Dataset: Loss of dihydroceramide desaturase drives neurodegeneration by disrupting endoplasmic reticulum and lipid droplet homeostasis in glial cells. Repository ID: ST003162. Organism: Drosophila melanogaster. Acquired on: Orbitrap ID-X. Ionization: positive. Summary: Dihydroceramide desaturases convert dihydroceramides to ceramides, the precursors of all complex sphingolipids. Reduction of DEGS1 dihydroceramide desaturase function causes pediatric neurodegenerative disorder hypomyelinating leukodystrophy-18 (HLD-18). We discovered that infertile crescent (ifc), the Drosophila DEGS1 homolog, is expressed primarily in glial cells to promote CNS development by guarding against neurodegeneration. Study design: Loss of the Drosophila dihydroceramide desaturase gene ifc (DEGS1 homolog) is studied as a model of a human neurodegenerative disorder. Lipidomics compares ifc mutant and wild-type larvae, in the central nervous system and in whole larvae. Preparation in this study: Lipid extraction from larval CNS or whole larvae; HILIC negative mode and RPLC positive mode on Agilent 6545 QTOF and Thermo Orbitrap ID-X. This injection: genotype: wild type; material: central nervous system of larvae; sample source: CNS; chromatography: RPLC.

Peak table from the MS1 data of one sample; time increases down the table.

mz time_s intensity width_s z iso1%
1322.048 926 1.1e5 5 - -
790.469 926 1.0e5 7 - -
748.633 926 1.0e5 5 1 39
603.477 926 8.4e4 5 1 31
756.554 926 8.1e4 26 - -
699.484 926 6.0e4 5 - -
767.462 926 5.3e4 6 - -
1324.054 926 4.3e4 4 1 36
784.452 926 4.2e4 7 1 42
919.404 926 3.9e4 6 - -
232.116 926 2.9e4 6 - -
646.544 927 1.8e5 5 1 46
837.492 927 8.2e4 6 1 46
619.516 927 7.2e4 8 - -
925.419 927 5.5e4 7 1 42
1344.029 927 5.2e4 5 1 88
897.421 927 4.9e4 6 1 46
721.466 927 3.9e4 7 1 42
589.461 927 1.0e5 6 1 39
762.648 927 9.7e4 5 1 46
643.517 927 8.2e4 6 - -
773.479 927 5.5e4 6 1 41
875.441 927 4.8e4 5 1 56
768.487 927 3.3e4 4 - -
746.484 927 2.9e4 7 - -
903.437 928 1.1e5 6 1 40
1323.051 928 1.0e5 4 - -
791.473 928 4.1e4 6 - -
1057.419 928 3.5e4 6 1 58
1366.011 928 3.3e4 4 1 100
1035.437 928 3.0e4 7 - -
502.498 928 2.8e4 5 - -
768.466 928 2.8e4 7 - -
700.487 928 2.5e4 6 - -
882.459 928 5.8e4 6 - -
522.516 928 2.6e4 5 - -
745.480 929 8.3e4 6 - -
837.620 929 4.2e4 5 1 69
762.470 929 3.6e4 7 - -
749.545 929 3.1e4 44 - -
